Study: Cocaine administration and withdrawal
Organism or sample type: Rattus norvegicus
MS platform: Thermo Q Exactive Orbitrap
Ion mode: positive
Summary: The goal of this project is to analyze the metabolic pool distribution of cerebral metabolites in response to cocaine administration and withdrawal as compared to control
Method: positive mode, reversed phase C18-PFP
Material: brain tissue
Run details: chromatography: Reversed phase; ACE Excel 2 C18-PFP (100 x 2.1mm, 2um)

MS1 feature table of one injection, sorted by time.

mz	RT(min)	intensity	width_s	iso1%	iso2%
757.1	3.14	7.7e4	4	-	-
960.3	3.14	6.2e4	3	-	-
216.3	3.14	5.4e4	3	-	-
748.9	3.14	4.8e4	4	-	-
830.1	3.14	4.5e4	2	-	-
596.7	3.14	3.3e4	3	-	-
664.3	3.14	3.3e4	3	-	-
307.3	3.14	3.1e4	3	-	-
906.7	3.14	2.4e4	2	-	-
707.5	3.15	4.1e4	4	70	-
594.4	3.15	4.1e4	3	-	-
228.1	3.15	3.8e4	8	-	-
176.1	3.15	3.5e4	12	-	-
561.7	3.15	3.5e4	3	-	-
959.3	3.15	7.7e4	3	40	-
720.4	3.15	7.1e4	3	-	-
736.2	3.15	5.1e4	3	-	-
119.1	3.16	6.9e4	91	-	-
688.3	3.16	3.3e4	2	61	-
359.2	3.16	3.1e4	4	-	-
849.0	3.16	2.9e4	3	-	-
661.3	3.16	2.5e4	4	-	-
865.3	3.16	2.5e4	5	-	-
769.6	3.17	4.7e4	2	-	-
826.4	3.17	4.1e4	3	-	-
839.3	3.17	3.8e4	2	-	-
690.4	3.17	2.5e4	4	-	-
360.2	3.17	2.4e4	2	-	-
815.6	3.17	9.7e4	2	-	-
503.3	3.17	3.4e4	2	-	-
525.4	3.17	3.0e4	2	31	-
89.3	3.17	2.7e4	22	-	-
792.1	3.18	6.4e4	3	-	-
853.9	3.18	3.8e4	3	51	-
755.6	3.18	3.4e4	7	-	-
874.1	3.18	3.2e4	3	-	-
648.3	3.18	2.8e4	3	-	-
637.4	3.18	2.5e4	3	-	-
785.3	3.19	9.8e4	3	37	23
588.0	3.19	6.9e4	3	-	-
191.1	3.19	4.2e4	4	-	-
362.2	3.19	3.2e4	3	-	-
890.7	3.19	2.9e4	2	-	-
361.2	3.19	2.8e4	3	-	-
912.8	3.19	2.6e4	5	-	-
625.7	3.19	2.6e4	5	-	-
881.1	3.19	2.6e4	3	85	-
174.2	3.20	1.1e5	3	-	-
583.1	3.20	8.0e4	4	53	-
763.9	3.20	7.2e4	4	21	-
698.1	3.20	3.8e4	5	-	-
313.2	3.20	3.7e4	5	-	-
754.7	3.20	3.5e4	8	-	-
250.1	3.20	3.2e4	3	-	-
915.5	3.20	3.1e4	3	-	-
991.4	3.20	3.0e4	3	-	-
232.1	3.20	3.0e4	7	-	-
732.4	3.20	3.0e4	3	-	-
829.5	3.20	2.7e4	3	-	-
908.0	3.20	2.6e4	8	-	-
377.8	3.20	2.5e4	3	-	-
729.6	3.20	4.2e4	4	-	-
697.7	3.20	4.1e4	4	-	-
706.0	3.20	4.0e4	2	55	-
698.9	3.20	2.9e4	3	-	-
912.2	3.20	2.8e4	5	-	-
904.1	3.20	2.7e4	3	75	-
808.9	3.20	2.7e4	4	-	-
941.0	3.20	2.6e4	4	-	-
828.4	3.20	2.5e4	3	-	-
672.0	3.20	2.4e4	3	-	-
762.6	3.21	8.5e4	2	-	-
495.2	3.21	4.5e4	3	-	-
911.7	3.21	4.2e4	5	-	-
496.3	3.21	4.0e4	2	36	-
704.7	3.21	3.2e4	3	-	-
120.2	3.21	3.1e4	44	-	-
810.0	3.21	2.9e4	3	-	-
939.9	3.21	2.6e4	4	-	-
923.5	3.21	2.4e4	3	81	-
940.6	3.21	2.4e4	3	-	-
892.7	3.22	8.6e4	3	40	-
726.2	3.22	3.2e4	12	-	-
727.4	3.22	2.6e4	4	-	-
604.3	3.22	2.4e4	3	-	-
222.3	3.22	5.4e4	4	-	-
813.6	3.22	4.5e4	2	37	-
316.2	3.22	3.3e4	3	-	-
607.1	3.22	3.0e4	3	-	-
315.2	3.23	7.6e4	2	-	-
714.3	3.23	6.2e4	3	39	-
750.0	3.23	3.7e4	5	60	-
745.8	3.23	2.5e4	3	-	-
799.6	3.23	2.4e4	3	-	-
955.4	3.23	2.4e4	3	-	-
903.2	3.24	4.3e4	3	-	-
207.0	3.24	4.0e4	7	-	-
550.3	3.24	3.0e4	3	32	-
758.4	3.24	2.7e4	5	-	-
902.7	3.24	7.3e4	3	-	-
194.1	3.24	6.3e4	10	-	-
860.5	3.24	5.8e4	3	-	-
177.0	3.24	4.2e4	15	-	-
638.4	3.24	4.2e4	3	41	-
723.2	3.24	3.7e4	6	-	-
328.3	3.24	3.1e4	3	-	-
752.4	3.24	3.1e4	3	-	-
688.7	3.24	2.9e4	3	-	-
192.2	3.25	1.1e5	3	-	-
731.3	3.25	4.9e4	6	-	-
299.1	3.25	4.0e4	3	-	-
193.2	3.25	3.4e4	4	-	-
184.1	3.26	7.2e4	3	-	-
901.3	3.26	5.1e4	3	-	-
730.8	3.26	2.8e4	6	52	-
189.1	3.26	2.5e4	4	-	-
253.2	3.26	2.5e4	3	-	-
248.1	3.27	9.0e4	2	21	-
743.7	3.27	7.6e4	4	-	-
213.0	3.27	5.1e4	18	-	-
247.3	3.27	3.1e4	3	-	-
797.5	3.27	2.9e4	8	-	-
187.0	3.27	7.4e4	29	-	-
547.3	3.27	3.2e4	2	-	-
569.5	3.27	2.9e4	2	-	-
462.4	3.28	5.3e4	2	-	-
798.1	3.28	2.7e4	4	-	-
768.9	3.28	2.4e4	2	-	-
262.1	3.29	7.1e4	2	-	-
753.6	3.29	5.2e4	6	-	-
463.4	3.29	4.2e4	2	34	-
831.8	3.29	4.0e4	2	50	-
722.9	3.29	2.5e4	2	-	-
753.0	3.29	9.2e4	5	31	-
769.2	3.29	4.4e4	3	-	-
173.1	3.30	6.1e4	26	-	-
782.2	3.31	1.0e5	3	36	28
783.0	3.31	7.8e4	3	37	-
301.0	3.31	4.3e4	3	-	-
813.7	3.31	2.9e4	4	-	-
333.2	3.31	2.7e4	3	-	-
767.9	3.31	2.5e4	3	-	-
214.0	3.32	9.1e4	5	-	-
925.1	3.32	8.2e4	3	-	-
682.3	3.32	3.5e4	3	42	-
635.8	3.32	3.4e4	3	-	-
703.3	3.32	3.3e4	3	-	-
902.8	3.32	3.0e4	2	-	-
814.2	3.32	3.0e4	5	-	-
280.1	3.32	2.7e4	4	-	-
794.9	3.32	2.5e4	5	-	-
197.0	3.33	9.6e4	5	-	-
924.5	3.33	7.7e4	3	-	-
838.9	3.33	7.4e4	2	66	-
702.6	3.33	7.2e4	3	-	-
350.2	3.33	3.5e4	4	-	-
343.1	3.33	2.8e4	2	-	-
707.4	3.34	4.3e4	3	-	-
644.9	3.34	3.7e4	2	66	-
803.6	3.34	2.8e4	3	-	-
594.2	3.34	2.7e4	3	-	-
896.3	3.34	9.4e4	3	39	-
948.4	3.34	5.4e4	2	61	-
175.1	3.34	3.7e4	29	-	-
859.6	3.34	3.3e4	3	59	-
802.6	3.34	2.8e4	1	-	-
794.4	3.35	3.0e4	2	-	-
761.1	3.36	6.5e4	3	26	-
953.4	3.36	2.7e4	7	60	-
296.1	3.36	2.5e4	2	-	-
760.5	3.36	5.9e4	3	-	-
759.8	3.36	5.3e4	2	-	-
591.3	3.36	2.8e4	2	-	-
895.6	3.36	2.6e4	2	-	-
613.4	3.36	2.4e4	3	-	-
184.2	3.37	1.0e5	2	-	-
292.2	3.37	3.8e4	4	-	-
904.1	3.37	3.4e4	4	-	-
791.6	3.37	2.9e4	2	-	-
790.8	3.37	2.7e4	2	-	-
885.0	3.38	2.9e4	3	-	-
889.4	3.38	2.4e4	4	-	-
882.1	3.38	3.1e4	6	-	-
740.0	3.38	2.6e4	6	-	-
983.0	3.38	2.6e4	3	72	-
831.9	3.39	2.7e4	3	-	-
355.2	3.39	2.7e4	3	-	-
346.0	3.39	2.7e4	3	-	-
941.5	3.39	2.6e4	2	-	-
220.9	3.40	7.8e4	3	-	-
372.3	3.40	7.0e4	4	26	28
209.1	3.40	4.1e4	3	-	-
263.2	3.40	3.5e4	3	-	-
923.1	3.40	3.0e4	3	-	-
971.4	3.40	2.4e4	2	-	-
277.1	3.40	2.4e4	3	-	-
469.1	3.41	9.8e4	2	-	-
263.9	3.41	6.4e4	3	-	-
372.2	3.41	3.8e4	3	-	-
918.3	3.41	3.2e4	4	-	-
128.2	3.41	2.6e4	113	-	-
870.4	3.41	6.6e4	3	-	-
103.2	3.41	6.1e4	104	-	-
725.5	3.41	4.6e4	3	-	-
928.1	3.41	2.6e4	5	-	-
208.2	3.42	4.9e4	4	-	-
621.8	3.42	3.5e4	4	-	-
258.2	3.42	2.6e4	6	-	-
328.2	3.42	2.5e4	3	-	-
870.0	3.43	3.7e4	3	-	-
289.1	3.43	3.3e4	6	-	-
846.3	3.43	2.8e4	5	-	-
936.0	3.43	2.4e4	4	-	-
335.3	3.44	9.7e4	3	24	-
765.6	3.44	7.1e4	3	-	-
449.8	3.44	7.0e4	3	36	29
605.8	3.44	6.9e4	4	-	-
745.7	3.44	5.0e4	4	-	-
748.8	3.44	3.7e4	4	56	-
647.2	3.44	3.4e4	4	-	-
314.0	3.44	3.3e4	2	-	-
882.6	3.44	3.1e4	2	-	-
327.0	3.44	2.7e4	3	-	-
761.8	3.44	2.7e4	3	46	-
834.3	3.44	2.5e4	3	-	-
753.7	3.44	2.5e4	3	-	-
923.8	3.44	2.4e4	3	-	-
604.8	3.45	8.8e4	3	-	-
657.6	3.45	8.5e4	2	44	-
603.9	3.45	7.2e4	3	-	-
359.2	3.45	7.1e4	2	-	-
884.4	3.45	6.0e4	3	-	-
726.4	3.45	5.5e4	3	-	-
445.0	3.45	5.1e4	4	-	-
316.0	3.45	4.7e4	3	-	-
241.0	3.45	3.9e4	3	-	-
332.1	3.45	3.8e4	4	-	-
755.0	3.45	3.7e4	3	-	-
427.2	3.45	3.6e4	3	-	-
271.0	3.45	3.5e4	3	-	-
580.0	3.45	3.4e4	3	-	-
600.9	3.45	2.8e4	2	-	-
609.0	3.45	2.8e4	2	-	-
729.4	3.45	2.8e4	2	-	-
297.0	3.45	2.4e4	8	-	-
330.8	3.46	9.3e4	2	-	-
134.3	3.46	7.6e4	3	-	-
312.0	3.46	7.2e4	3	-	-
766.9	3.46	7.1e4	4	-	-
606.8	3.46	6.5e4	3	62	-
919.3	3.46	5.9e4	2	-	-
848.2	3.46	5.6e4	3	-	-
579.0	3.46	5.4e4	2	-	-
313.0	3.46	4.7e4	5	-	-
734.7	3.46	4.3e4	3	68	-
785.0	3.46	3.3e4	3	-	-
959.6	3.46	3.2e4	4	-	-
318.2	3.46	3.1e4	4	-	-
726.8	3.46	3.1e4	5	-	-
888.0	3.46	2.8e4	3	-	-
426.2	3.46	2.8e4	3	-	-
758.5	3.46	2.8e4	2	-	-
773.7	3.46	2.7e4	4	-	-
797.4	3.46	2.7e4	3	-	-
733.6	3.46	2.5e4	4	-	-
270.1	3.46	9.5e4	3	-	-
448.0	3.46	9.1e4	3	-	-
136.2	3.46	8.4e4	4	-	-
602.9	3.46	7.9e4	3	-	-
447.0	3.46	7.7e4	4	-	-
708.6	3.46	7.0e4	3	-	-
423.2	3.46	6.9e4	3	-	-
298.0	3.46	6.6e4	4	-	-
381.9	3.46	5.9e4	3	-	-
315.0	3.46	5.6e4	5	-	-
249.5	3.46	5.2e4	2	-	-
240.1	3.46	4.8e4	3	-	-
415.2	3.46	4.4e4	3	-	-
424.2	3.46	4.2e4	4	-	-
269.4	3.46	4.0e4	2	-	-
425.2	3.46	3.9e4	4	-	-
687.6	3.46	3.6e4	4	-	-
417.2	3.46	3.5e4	3	-	-
416.3	3.46	3.3e4	3	-	-
414.2	3.46	2.9e4	3	-	-
697.1	3.46	2.8e4	2	-	-
997.9	3.46	2.7e4	2	-	-
299.1	3.46	2.7e4	10	-	-
655.4	3.46	2.7e4	4	-	-
319.0	3.46	2.6e4	4	-	-
358.3	3.46	2.5e4	3	-	-
467.3	3.46	2.5e4	3	-	-
775.6	3.46	2.4e4	5	-	-
255.2	3.47	1.0e5	2	-	-
250.1	3.47	9.3e4	2	-	-
593.1	3.47	6.5e4	3	-	-
602.0	3.47	5.8e4	3	-	-
838.9	3.47	5.1e4	2	-	-
239.2	3.47	4.2e4	2	-	-
215.1	3.47	3.8e4	4	-	-
435.8	3.47	3.4e4	3	-	-
437.1	3.47	3.0e4	3	-	-
592.1	3.47	2.6e4	3	-	-
117.2	3.48	5.1e4	4	-	-
394.2	3.48	3.2e4	4	-	-
920.8	3.48	4.9e4	3	-	-
588.6	3.48	4.7e4	2	-	-
851.0	3.49	4.3e4	2	42	-
947.8	3.49	3.7e4	1	-	-
140.2	3.49	3.3e4	2	-	-
214.0	3.50	6.9e4	3	-	-
260.1	3.50	3.8e4	4	-	-
859.4	3.50	3.1e4	3	64	-
329.9	3.50	3.8e4	3	-	-
188.1	3.51	3.9e4	11	-	-
686.1	3.51	2.7e4	6	-	-
895.6	3.51	2.5e4	3	-	-
696.4	3.52	9.4e4	2	30	15
390.3	3.52	7.5e4	2	39	14
340.2	3.52	4.2e4	2	-	-
817.6	3.52	3.3e4	3	52	-
687.3	3.53	4.0e4	1	-	-
825.0	3.53	3.9e4	3	-	-
226.1	3.53	2.7e4	6	-	-
360.2	3.53	2.6e4	5	-	-
349.4	3.53	2.4e4	3	32	-
218.1	3.54	6.4e4	6	-	-
208.2	3.54	5.4e4	4	-	-
416.3	3.54	5.3e4	2	-	-
209.1	3.54	4.0e4	4	-	-
811.0	3.54	3.3e4	2	45	-
399.3	3.54	3.2e4	2	-	-
824.5	3.55	4.5e4	8	-	-
343.2	3.55	7.2e4	2	-	-
344.2	3.55	3.5e4	3	-	-
306.2	3.56	6.1e4	3	25	-
221.1	3.56	3.6e4	4	-	-
346.2	3.56	2.9e4	2	-	-
347.3	3.56	2.7e4	3	-	-
224.1	3.57	4.7e4	10	-	-
868.9	3.57	3.4e4	3	-	-
80.3	3.57	3.0e4	12	-	-
290.2	3.57	2.8e4	3	-	-
949.4	3.57	2.5e4	2	-	-
955.9	3.57	2.4e4	2	-	-
304.1	3.57	4.0e4	4	-	-
372.2	3.57	3.9e4	3	-	-
898.9	3.57	2.8e4	3	-	-
953.2	3.57	2.8e4	8	78	-
207.2	3.57	2.6e4	3	-	-
760.3	3.57	2.4e4	3	-	-
920.6	3.58	7.9e4	3	-	-
688.6	3.58	4.7e4	3	43	-
690.9	3.58	2.6e4	2	-	-
370.9	3.59	7.7e4	3	-	-
921.3	3.59	7.3e4	2	-	-
379.9	3.59	7.1e4	3	-	-
740.4	3.59	5.9e4	2	35	19
745.7	3.59	5.6e4	3	-	-
892.1	3.59	4.0e4	5	66	-
362.3	3.59	3.5e4	3	-	-
973.5	3.59	2.8e4	3	-	-
951.6	3.59	2.6e4	2	-	-
934.5	3.59	2.5e4	3	-	-
318.2	3.59	2.5e4	4	-	-
823.9	3.60	6.9e4	3	-	-
438.4	3.60	4.3e4	2	-	-
381.9	3.60	4.2e4	3	27	-
377.2	3.60	2.8e4	3	-	-
905.5	3.60	5.8e4	2	31	-
162.1	3.60	5.2e4	10	-	-
891.5	3.60	3.8e4	3	-	-
855.0	3.60	2.8e4	4	-	-
861.4	3.60	2.7e4	2	-	-
421.3	3.60	2.7e4	3	-	-
952.1	3.60	2.5e4	2	-	-
914.4	3.61	4.3e4	4	-	-
913.9	3.62	4.3e4	5	60	-
268.1	3.62	3.1e4	5	-	-
635.8	3.62	2.7e4	4	-	-
251.2	3.62	2.6e4	12	-	-
273.2	3.62	4.9e4	5	-	-
518.5	3.62	3.3e4	5	-	-
352.3	3.63	5.4e4	2	27	-
235.1	3.63	4.3e4	3	-	-
875.3	3.63	3.8e4	1	-	-
141.2	3.63	3.1e4	8	-	-
158.2	3.63	2.6e4	5	-	-
901.4	3.63	2.6e4	4	-	-
834.6	3.64	3.9e4	3	-	-
394.2	3.64	3.5e4	3	-	-
952.8	3.64	3.2e4	6	-	-
345.3	3.64	3.1e4	3	-	-
120.2	3.64	3.1e4	43	-	-
897.1	3.64	3.0e4	5	63	-
730.6	3.64	2.7e4	3	-	-
402.0	3.65	9.1e4	4	27	-
392.8	3.65	8.6e4	2	-	-
403.9	3.65	5.9e4	2	-	-
784.4	3.65	5.3e4	2	31	-
